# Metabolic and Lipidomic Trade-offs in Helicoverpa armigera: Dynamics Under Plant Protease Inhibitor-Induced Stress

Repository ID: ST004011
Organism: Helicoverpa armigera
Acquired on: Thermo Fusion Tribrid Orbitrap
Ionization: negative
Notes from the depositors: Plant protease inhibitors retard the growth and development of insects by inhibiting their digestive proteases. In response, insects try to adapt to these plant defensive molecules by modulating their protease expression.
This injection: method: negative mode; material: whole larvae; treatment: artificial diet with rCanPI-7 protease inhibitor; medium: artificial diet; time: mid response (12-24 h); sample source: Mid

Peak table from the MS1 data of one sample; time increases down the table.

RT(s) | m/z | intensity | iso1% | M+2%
4 | 326.830 | 8.9e4 | - | -
4 | 618.765 | 5.8e4 | - | -
4 | 443.831 | 3.3e4 | - | -
4 | 316.875 | 3.2e4 | - | -
4 | 340.836 | 2.6e4 | - | -
4 | 754.740 | 2.4e4 | - | -
4 | 388.874 | 2.2e4 | - | -
4 | 229.874 | 1.7e4 | - | -
4 | 239.903 | 1.7e4 | - | -
4 | 285.909 | 1.5e4 | - | -
4 | 539.825 | 1.4e4 | - | -
4 | 579.806 | 1.4e4 | - | -
6 | 258.916 | 8.2e4 | - | -
6 | 676.797 | 5.6e4 | - | -
6 | 275.880 | 2.0e4 | - | -
6 | 538.826 | 1.9e4 | - | -
6 | 318.872 | 1.2e4 | - | -
6 | 411.881 | 2.3e4 | - | -
6 | 474.834 | 2.3e4 | - | -
11 | 456.862 | 3.2e4 | - | -
11 | 592.837 | 2.7e4 | 16 | -
11 | 392.896 | 2.6e4 | - | -
12 | 660.824 | 2.1e4 | - | -
17 | 367.907 | 2.0e4 | - | -
17 | 503.882 | 1.1e4 | - | -
18 | 332.922 | 1.1e4 | - | -
20 | 870.804 | 1.0e4 | - | -
23 | 376.904 | 1.4e4 | - | -
24 | 521.914 | 1.5e4 | 41 | -
24 | 500.853 | 1.0e4 | - | -
25 | 350.843 | 1.5e4 | - | -
25 | 469.913 | 1.4e4 | - | -
25 | 634.891 | 1.2e4 | - | -
25 | 306.919 | 4.1e4 | - | -
25 | 390.902 | 2.9e4 | - | -
25 | 468.897 | 2.7e4 | - | -
25 | 672.860 | 1.3e4 | - | -
25 | 708.828 | 1.3e4 | - | -
26 | 374.907 | 4.2e4 | - | -
26 | 714.845 | 1.5e4 | - | -
26 | 418.831 | 1.5e4 | - | -
26 | 308.916 | 1.3e4 | - | -
26 | 589.902 | 1.3e4 | - | -
26 | 486.818 | 1.2e4 | - | -
27 | 656.886 | 5.5e4 | 14 | -
27 | 510.882 | 4.5e4 | - | -
27 | 536.885 | 2.7e4 | 14 | -
27 | 512.879 | 1.7e4 | - | -
27 | 526.877 | 1.6e4 | - | -
27 | 792.861 | 1.5e4 | - | -
28 | 514.894 | 8.3e4 | 11 | -
28 | 458.889 | 2.0e4 | - | -
28 | 430.929 | 1.8e4 | - | -
28 | 526.867 | 1.1e4 | 55 | -
28 | 446.906 | 7.7e4 | - | -
28 | 650.869 | 3.9e4 | 15 | -
28 | 578.869 | 3.6e4 | 12 | 35
28 | 724.873 | 2.9e4 | 16 | -
28 | 646.857 | 2.7e4 | - | -
28 | 718.856 | 2.3e4 | - | -
28 | 238.932 | 2.3e4 | - | -
28 | 444.891 | 1.9e4 | - | -
28 | 504.865 | 1.8e4 | - | -
28 | 498.916 | 1.7e4 | - | -
28 | 572.852 | 1.7e4 | - | -
28 | 668.842 | 1.6e4 | - | -
28 | 566.904 | 1.5e4 | 23 | -
28 | 605.889 | 1.1e4 | - | -
28 | 554.806 | 1.0e4 | - | -
29 | 378.919 | 9.8e4 | - | -
29 | 582.881 | 6.5e4 | 13 | -
29 | 442.894 | 5.0e4 | - | -
29 | 604.872 | 2.4e4 | - | -
29 | 368.890 | 1.8e4 | - | -
29 | 786.844 | 1.4e4 | - | -
29 | 435.894 | 1.3e4 | - | -
29 | 782.832 | 1.2e4 | - | -
29 | 440.890 | 1.0e4 | - | -
30 | 400.910 | 1.8e4 | - | -
30 | 640.840 | 1.4e4 | - | -
30 | 317.951 | 1.2e4 | - | -
30 | 508.878 | 1.1e4 | - | -
32 | 337.078 | 7.1e4 | - | -
32 | 455.103 | 3.1e4 | - | -
33 | 307.068 | 9.2e4 | - | -
33 | 553.156 | 7.9e4 | - | -
33 | 539.140 | 5.6e4 | - | -
33 | 608.271 | 3.0e4 | - | -
33 | 503.106 | 2.9e4 | - | -
33 | 270.063 | 2.8e4 | - | -
33 | 302.052 | 2.4e4 | - | -
35 | 310.079 | 8.6e4 | - | -
35 | 299.064 | 6.9e4 | - | -
35 | 705.324 | 6.8e4 | 39 | -
35 | 551.286 | 6.5e4 | - | -
35 | 323.030 | 5.9e4 | - | -
35 | 454.196 | 5.9e4 | - | -
35 | 393.061 | 4.8e4 | - | -
35 | 509.238 | 4.4e4 | - | -
35 | 608.307 | 4.4e4 | - | -
